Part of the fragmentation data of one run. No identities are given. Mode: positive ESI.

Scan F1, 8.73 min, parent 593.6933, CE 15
strong (>30%): 184.889 344.954 568.909 551.649 478.899 184.883 496.558 256.891 186.890
medium (5-30%): 331.173 311.854 288.150 184.896 368.796 480.804 404.737 440.786 119.087

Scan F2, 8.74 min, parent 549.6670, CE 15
strong (>30%): 527.258 184.887 165.037 159.969 418.349 504.131 447.097 400.311 184.073 418.067 515.800 537.285 418.438 480.217 481.182 332.211 323.876 493.747

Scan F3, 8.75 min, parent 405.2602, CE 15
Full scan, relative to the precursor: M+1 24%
strong (>30%): 165.965 344.820 405.265 342.171 391.188 305.163 200.926 233.049 280.819 289.177 323.230 229.002 319.930

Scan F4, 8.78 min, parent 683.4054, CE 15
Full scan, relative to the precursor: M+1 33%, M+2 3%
strong (>30%): 683.405
weak (<5%): 620.343 629.443 206.893 503.662 487.287 101.931 390.783 406.759 482.921 511.256 622.719 283.045 346.788 403.189 666.507 370.792 443.463

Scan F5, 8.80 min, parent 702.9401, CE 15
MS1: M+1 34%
strong (>30%): 701.390 184.071 514.454 592.735 557.124 226.956 643.338 226.947 372.893 393.777 462.028 462.747 539.279 247.215 298.875 329.158 441.819 504.675

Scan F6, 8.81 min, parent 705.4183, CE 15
strong (>30%): 705.419
medium (5-30%): 531.818 184.074 215.091 184.888 480.823 109.099 540.194 597.688 384.048 639.378 331.298 243.213
weak (<5%): 225.104 464.699 535.032 554.589 577.257

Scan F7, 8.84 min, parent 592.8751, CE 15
strong (>30%): 252.878 184.888 375.201 184.077 544.281 488.528 134.995 430.990 540.356 121.066
medium (5-30%): 147.081 386.804 412.753 426.866 427.763 529.784 157.023 327.211

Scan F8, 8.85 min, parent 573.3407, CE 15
strong (>30%): 573.340 573.349
medium (5-30%): 523.270 287.142 184.890 463.746 449.756 296.183 541.895 315.178 327.311 389.008 480.981 256.961 329.902 386.809 553.475 411.222

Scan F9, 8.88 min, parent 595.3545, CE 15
strong (>30%): 595.353
medium (5-30%): 200.863 551.974 532.782 324.865 443.835 268.850 158.965 465.752 225.056 419.269 588.550 307.159 421.250 150.935 532.932 577.106 468.757

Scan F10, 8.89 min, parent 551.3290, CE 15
strong (>30%): 177.074 551.322 459.144 287.148 418.326 400.321 335.057 184.889 163.023 348.781 124.970 346.281 158.990 121.948 215.092 348.042 437.168 181.032

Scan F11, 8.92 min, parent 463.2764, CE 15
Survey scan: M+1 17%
strong (>30%): 463.272 463.282
medium (5-30%): 111.049 169.985 307.164 417.172 366.154 375.755 227.201 184.885 216.095 236.101 347.744 385.301 433.177 320.219 227.207 210.002

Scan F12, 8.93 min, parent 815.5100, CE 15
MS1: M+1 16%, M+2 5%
strong (>30%): 815.510
weak (<5%): 731.475 729.402 664.312 681.982 723.041 366.833 552.158 592.526 346.991 550.707 601.123 743.735 457.337 409.197 515.465 612.202 703.401

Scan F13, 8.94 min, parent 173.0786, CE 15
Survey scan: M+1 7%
strong (>30%): 143.059 130.065 160.094 159.103 134.073 120.922 106.051

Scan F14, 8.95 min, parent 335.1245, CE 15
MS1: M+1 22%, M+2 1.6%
strong (>30%): 318.076 293.207 294.000 182.895 219.095 256.268 294.247 230.139 302.828 140.068

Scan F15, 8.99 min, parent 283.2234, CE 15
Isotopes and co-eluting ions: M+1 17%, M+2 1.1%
strong (>30%): 283.221 240.235 231.840 134.094 257.100 150.104 118.067 160.096 267.189 191.074 215.105 173.862 138.984 166.935 197.042 212.144 283.227 170.100

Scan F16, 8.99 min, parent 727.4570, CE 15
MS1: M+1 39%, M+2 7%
strong (>30%): 727.457
medium (5-30%): 252.874 184.887 479.776 320.863 393.187 527.212 402.939 686.464 667.669 160.037 242.931 335.375 625.571 238.942 524.864 670.031 685.366

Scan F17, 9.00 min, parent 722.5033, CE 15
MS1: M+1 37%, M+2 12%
strong (>30%): 571.825 518.805 248.208 194.199 247.203 610.670 422.718 472.742 477.990 195.110 128.955 140.068 473.114 503.012 574.080 588.640 683.592 465.096

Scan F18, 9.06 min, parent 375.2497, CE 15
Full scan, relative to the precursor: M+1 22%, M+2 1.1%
strong (>30%): 375.250
medium (5-30%): 184.887 184.893 245.742 119.046
weak (<5%): 249.102 334.175 210.847 257.185 103.138 337.189 229.238 184.078 333.238 242.845 255.963 319.164 353.773

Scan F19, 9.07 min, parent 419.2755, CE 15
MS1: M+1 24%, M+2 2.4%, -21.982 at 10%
strong (>30%): 419.277
medium (5-30%): 224.889 149.023 319.672 333.164 336.273 293.125 305.808 347.780 253.041 219.004 293.136 155.064 175.164 216.923 304.855 401.985 183.902

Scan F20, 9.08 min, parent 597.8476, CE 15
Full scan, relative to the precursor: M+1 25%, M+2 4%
strong (>30%): 534.205 140.069 533.201 453.229 315.077 186.156 391.140 409.743 352.878 574.180 584.009 533.209 129.064 318.208 435.663 259.162 341.353 270.886

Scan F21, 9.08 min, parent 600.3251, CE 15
strong (>30%): 367.795 534.282 184.890 324.861 284.846 362.193 461.431 524.276 346.786 600.330 524.675 477.784 578.574 242.927 250.178 366.794 396.074 567.309

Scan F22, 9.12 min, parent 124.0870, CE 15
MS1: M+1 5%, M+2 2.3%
strong (>30%): 124.086
medium (5-30%): 111.291

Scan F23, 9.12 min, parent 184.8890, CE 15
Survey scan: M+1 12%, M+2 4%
strong (>30%): 134.020

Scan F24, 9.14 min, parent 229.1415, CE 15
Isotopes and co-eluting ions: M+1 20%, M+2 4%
strong (>30%): 149.079 229.139 146.060 134.072 212.118 114.090 149.072 203.082 153.050 224.023 174.076 184.890 142.090 123.092 174.130 189.116 160.077 106.074

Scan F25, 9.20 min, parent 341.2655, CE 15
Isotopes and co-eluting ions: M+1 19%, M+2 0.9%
strong (>30%): 341.265
weak (<5%): 205.075 302.083 239.126 315.235 144.931 194.046 264.132 249.052 154.958 301.073 106.086 170.946 308.247 194.957

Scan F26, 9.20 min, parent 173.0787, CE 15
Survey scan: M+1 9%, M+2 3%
strong (>30%): 158.828 161.097 158.096 102.046 130.075 144.082 158.074 130.066

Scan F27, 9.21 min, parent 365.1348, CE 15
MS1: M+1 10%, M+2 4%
strong (>30%): 365.139 131.087 365.130 145.098 299.119 184.889 152.060 222.129 257.026 287.346 300.884 310.232
medium (5-30%): 263.110 296.917 184.982 217.149 219.210 325.151

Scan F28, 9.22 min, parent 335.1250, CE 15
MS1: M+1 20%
strong (>30%): 184.890 184.124 146.062 177.049 200.862 278.141 294.192 335.121 167.085 158.073 149.070 281.044 250.086

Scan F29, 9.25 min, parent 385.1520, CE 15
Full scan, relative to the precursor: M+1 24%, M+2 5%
strong (>30%): 339.870 350.419 244.100 169.060 346.367 295.074 296.336
medium (5-30%): 324.162 266.999 273.028 312.191 326.843 344.223 379.386 179.085 326.000 342.062 360.792

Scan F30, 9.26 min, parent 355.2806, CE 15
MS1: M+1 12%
strong (>30%): 355.280
medium (5-30%): 145.091 328.957 178.137 167.088 341.024 126.977 264.891
weak (<5%): 172.111 324.984 145.946 151.038 267.122 285.010

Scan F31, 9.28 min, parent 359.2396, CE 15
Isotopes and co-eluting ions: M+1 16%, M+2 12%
strong (>30%): 359.240
medium (5-30%): 316.196 278.124
weak (<5%): 331.938 283.867 325.981 115.053 268.947 304.194 287.129 191.164 260.226 274.106 328.965 181.091 203.007 326.958 184.890

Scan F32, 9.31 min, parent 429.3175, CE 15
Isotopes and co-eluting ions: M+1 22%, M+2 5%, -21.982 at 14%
strong (>30%): 429.316
weak (<5%): 342.670 373.270 304.852 412.251 158.965 278.971 403.011 329.738 386.125 289.086 417.230 127.120 292.199 338.204 363.116 284.258 332.226

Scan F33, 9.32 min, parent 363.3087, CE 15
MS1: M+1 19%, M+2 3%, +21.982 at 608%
strong (>30%): 184.890 322.272 217.197 159.075 349.112 344.232 107.969 307.227 304.851 305.244 326.847 189.094 207.112 349.180 242.284 300.830 347.192
medium (5-30%): 265.219

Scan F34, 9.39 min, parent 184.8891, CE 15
strong (>30%): 177.904 145.087 148.091 154.065 120.084 166.087 128.158 130.145 172.108
medium (5-30%): 117.061

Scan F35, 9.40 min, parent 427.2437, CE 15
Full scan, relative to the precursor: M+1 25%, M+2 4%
strong (>30%): 158.963 242.848 315.157 282.877 301.172 244.889 329.139 205.933
medium (5-30%): 308.129 388.116 391.878 392.841 408.850 209.029 402.923 366.794 393.993 409.270

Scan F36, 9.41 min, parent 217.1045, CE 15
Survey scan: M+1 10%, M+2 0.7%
strong (>30%): 143.073 172.112 201.115 149.102 160.111 176.129 164.146 123.080 217.102 176.107 142.063 135.093 168.019
medium (5-30%): 119.151 149.059 119.082 200.062

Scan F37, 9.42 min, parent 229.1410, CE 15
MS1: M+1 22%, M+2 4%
strong (>30%): 212.239 131.075 151.051 142.084 129.029 213.078 149.085 153.072 189.115 229.141 117.034 159.089 213.099 118.067 135.067 201.094 216.138 157.064

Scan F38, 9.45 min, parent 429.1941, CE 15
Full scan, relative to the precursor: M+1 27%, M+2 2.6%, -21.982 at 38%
strong (>30%): 429.195 371.187 312.288 158.965
medium (5-30%): 344.809 312.299 261.111 140.967 311.292 291.132 351.705 127.059 272.888 245.850 315.687 272.780 362.304 387.213

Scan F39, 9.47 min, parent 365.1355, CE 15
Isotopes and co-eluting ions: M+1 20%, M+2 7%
strong (>30%): 203.841 365.135 325.962 246.222 256.138 256.033 276.863 144.988 151.086 202.101 240.111 255.125 337.181 105.035 282.073 324.984 149.132 127.114

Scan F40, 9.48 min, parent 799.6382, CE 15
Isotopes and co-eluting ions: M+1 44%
strong (>30%): 799.638
medium (5-30%): 515.377 627.527 702.804
weak (<5%): 653.579 515.363 605.550 518.384 517.382 403.964 450.835 646.956 770.396 460.882 495.499 524.755 565.525 660.600

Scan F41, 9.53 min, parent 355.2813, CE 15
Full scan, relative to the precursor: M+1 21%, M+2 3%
strong (>30%): 355.282
weak (<5%): 258.841 269.138 237.110 172.111 317.137 199.073 201.149 292.114 184.891 203.072 325.987 200.866 336.323 222.906 276.089 287.312 338.090

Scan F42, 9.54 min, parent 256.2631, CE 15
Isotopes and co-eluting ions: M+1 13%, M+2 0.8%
strong (>30%): 256.264
medium (5-30%): 213.118 215.127 240.942 174.081 154.968 171.105 199.121 201.116 225.070 154.067 184.087 184.112 134.063 198.103 156.017

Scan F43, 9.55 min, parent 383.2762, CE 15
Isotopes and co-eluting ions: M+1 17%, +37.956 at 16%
strong (>30%): 383.277 159.118 217.109 270.113 182.895 316.178 178.121 143.087 183.170 326.837 171.067 195.004 341.916 337.018 119.088
medium (5-30%): 164.003 200.867 276.264

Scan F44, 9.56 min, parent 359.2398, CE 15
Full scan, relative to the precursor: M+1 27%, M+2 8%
strong (>30%): 359.236
medium (5-30%): 257.147 299.074 343.110 256.780
weak (<5%): 184.890 200.864 331.087 356.078 299.188 243.093 255.991 346.165 242.920 313.205 326.966 330.967

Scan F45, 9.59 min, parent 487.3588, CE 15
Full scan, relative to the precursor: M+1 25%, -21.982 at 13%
strong (>30%): 487.359
medium (5-30%): 448.651 386.278 385.822 479.396 429.258 311.260 443.142
weak (<5%): 264.112 288.087 199.949 375.209 320.661 215.128 288.102 385.915 399.268 457.244

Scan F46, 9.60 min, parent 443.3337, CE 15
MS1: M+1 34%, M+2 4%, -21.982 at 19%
strong (>30%): 443.335
medium (5-30%): 184.889
weak (<5%): 402.393 379.020 353.198 300.876 186.902 242.926 128.952 250.113 335.146 209.017 147.032 106.951 209.115 222.906 424.920 240.918

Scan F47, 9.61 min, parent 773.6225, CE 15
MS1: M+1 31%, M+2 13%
strong (>30%): 773.618
medium (5-30%): 491.346 489.345 579.525 579.539 165.826 479.700 403.384 602.517 517.383 515.375 574.505 719.473 195.098
weak (<5%): 409.672 427.363 492.369 673.557

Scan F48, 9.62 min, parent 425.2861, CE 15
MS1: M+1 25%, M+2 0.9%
strong (>30%): 425.283 425.292 229.211
medium (5-30%): 123.118 163.098 328.659 315.154 302.141 390.324 290.854 311.291 201.072 182.083 315.122 242.774 383.232 384.955 203.065

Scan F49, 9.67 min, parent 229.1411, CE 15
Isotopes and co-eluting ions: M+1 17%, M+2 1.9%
strong (>30%): 229.137 148.088 119.060 213.103 201.034 105.056 159.107 143.040 158.095
medium (5-30%): 117.058 171.106 191.059 191.074 144.137 190.121 121.077 210.113 149.067

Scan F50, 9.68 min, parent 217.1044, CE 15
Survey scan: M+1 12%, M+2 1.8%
strong (>30%): 128.065 147.092 197.912 162.055 134.083 133.066 134.073 217.102 122.084 145.078 114.047 202.106 107.071
medium (5-30%): 120.081 198.949 164.100 175.032

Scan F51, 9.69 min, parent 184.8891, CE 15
strong (>30%): 147.091 129.069 130.062 127.058 146.062 171.073 143.060 147.056 156.071 125.075 104.954 145.090

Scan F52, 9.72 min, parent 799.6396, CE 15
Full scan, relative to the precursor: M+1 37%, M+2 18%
strong (>30%): 799.641
weak (<5%): 494.389 674.223 770.087 517.384 794.521 736.495 543.397 374.816 516.393 521.244 251.195 681.012 573.450 753.239 515.367 693.908 526.447

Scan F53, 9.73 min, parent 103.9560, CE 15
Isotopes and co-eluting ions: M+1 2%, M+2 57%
strong (>30%): 102.071

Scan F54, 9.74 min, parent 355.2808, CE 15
strong (>30%): 355.281 340.227 260.234 320.916 184.171 285.005 330.179 308.953 296.325 160.074 173.075 149.089 324.988 255.193

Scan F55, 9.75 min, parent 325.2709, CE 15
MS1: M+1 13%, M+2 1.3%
strong (>30%): 220.943 325.270 124.121 185.136 202.097 168.058 283.050 313.064
medium (5-30%): 105.072 171.105 212.985 214.159 308.803

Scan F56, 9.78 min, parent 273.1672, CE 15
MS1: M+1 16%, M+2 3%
strong (>30%): 273.165 215.133 200.135 162.115 162.017 214.166
medium (5-30%): 231.135 176.143 125.083 217.097 118.905 146.099 213.074 128.837 173.105 203.158 216.113 115.053

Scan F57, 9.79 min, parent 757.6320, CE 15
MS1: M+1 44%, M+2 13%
strong (>30%): 757.632
medium (5-30%): 216.922 473.039 492.366 475.335 748.630 655.550 689.570 639.054 412.357 491.208 544.320 642.232 473.363 684.123 149.134 558.716 690.600

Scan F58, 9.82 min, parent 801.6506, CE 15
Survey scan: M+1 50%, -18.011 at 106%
strong (>30%): 801.648
medium (5-30%): 140.071 533.457 797.185 518.384 490.347 520.732 685.788 649.619 109.104 153.056 407.296 119.088 507.447 542.089 685.605 780.436 503.370

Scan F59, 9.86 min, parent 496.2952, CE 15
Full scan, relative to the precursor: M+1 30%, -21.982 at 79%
strong (>30%): 311.068 388.387 496.302 390.363 158.967 247.117 224.020 224.770 427.208 479.390 494.141 281.055 361.300 240.803 458.404 265.263 395.804 169.002

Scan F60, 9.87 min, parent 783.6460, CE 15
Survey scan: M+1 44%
strong (>30%): 783.639
medium (5-30%): 783.657 294.715 546.130 257.301 317.073 643.723 387.158 526.422 550.736 524.541 674.583 604.527 187.143 537.488 507.437 691.635 189.167

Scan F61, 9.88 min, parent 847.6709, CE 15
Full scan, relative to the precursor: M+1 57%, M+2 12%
strong (>30%): 847.662 537.494 547.434 675.533 798.563
medium (5-30%): 549.160 391.286 455.259 549.453 546.458 570.416 711.084 781.693 338.343 527.237 813.219 686.538 831.388

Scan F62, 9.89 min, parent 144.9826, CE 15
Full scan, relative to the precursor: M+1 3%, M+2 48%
strong (>30%): 128.046 103.954 129.050

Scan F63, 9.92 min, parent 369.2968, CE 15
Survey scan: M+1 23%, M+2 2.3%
strong (>30%): 369.293 275.718 265.191 297.892 260.095 316.153 360.098 175.152 267.134 226.181 305.330 327.962 282.999 345.078
medium (5-30%): 282.874 341.024 245.222 119.088

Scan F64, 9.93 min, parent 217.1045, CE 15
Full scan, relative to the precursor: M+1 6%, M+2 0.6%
strong (>30%): 217.107 173.108 177.048 148.103 178.079 174.101
medium (5-30%): 141.011 134.069 115.053 189.102 103.053 146.075 128.060

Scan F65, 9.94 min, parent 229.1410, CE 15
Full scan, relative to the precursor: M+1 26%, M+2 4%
strong (>30%): 229.139 118.065 148.081 132.078 159.146 170.094 161.098 178.947 197.084 201.035 134.058 172.223 190.999 201.990 191.109 202.133 190.097 144.069

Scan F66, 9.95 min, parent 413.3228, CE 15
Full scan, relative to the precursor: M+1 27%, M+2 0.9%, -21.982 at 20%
strong (>30%): 413.324
medium (5-30%): 400.884 247.215 274.197 164.080 213.006
weak (<5%): 373.161 404.990

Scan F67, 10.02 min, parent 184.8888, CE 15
strong (>30%): 127.056 129.067 158.101 183.096 130.067

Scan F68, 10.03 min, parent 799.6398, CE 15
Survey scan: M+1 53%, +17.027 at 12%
strong (>30%): 799.638
medium (5-30%): 515.369 543.411
weak (<5%): 586.299 605.548 516.371 560.785 525.347 731.606 507.439 277.216 669.392 543.473 544.404 193.845 650.612 167.141 412.082

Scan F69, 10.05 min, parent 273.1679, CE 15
strong (>30%): 273.169 172.110 157.084 197.937 260.078 259.120 111.904 182.091 263.263 132.104 232.110
medium (5-30%): 119.064 103.056 126.104 199.904 210.042 228.022 189.113

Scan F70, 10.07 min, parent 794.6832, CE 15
strong (>30%): 495.401 605.549 496.407 570.718 109.103
medium (5-30%): 493.385 578.515 494.396 121.102 165.051 255.181 463.014 621.100 123.077 414.721 744.149 229.955 569.450

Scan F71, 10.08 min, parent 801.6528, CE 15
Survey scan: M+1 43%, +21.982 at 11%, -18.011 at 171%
strong (>30%): 801.651
medium (5-30%): 545.409 109.102 237.225 560.086 672.593 478.879 762.247 520.499 189.164 566.554 251.238 394.909 769.661 162.905 373.046 757.408 326.965

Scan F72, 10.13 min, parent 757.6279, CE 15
strong (>30%): 757.630
medium (5-30%): 281.051 415.753 485.659 475.334
weak (<5%): 147.083 476.304 237.108 361.186 601.527 503.416 683.461 529.417 461.343 739.744 284.263 469.348 361.760

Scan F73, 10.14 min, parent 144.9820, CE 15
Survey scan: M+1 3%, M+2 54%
strong (>30%): 105.955 106.957 132.079 106.064 131.073 133.064

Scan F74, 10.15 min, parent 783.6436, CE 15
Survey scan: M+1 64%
strong (>30%): 783.647
medium (5-30%): 529.364 325.259 473.751 537.489 538.493
weak (<5%): 556.444 333.005 564.060 227.126 530.426 529.457 529.429 773.667 579.497 580.234 557.451 524.479

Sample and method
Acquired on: Waters SYNAPT G2-S
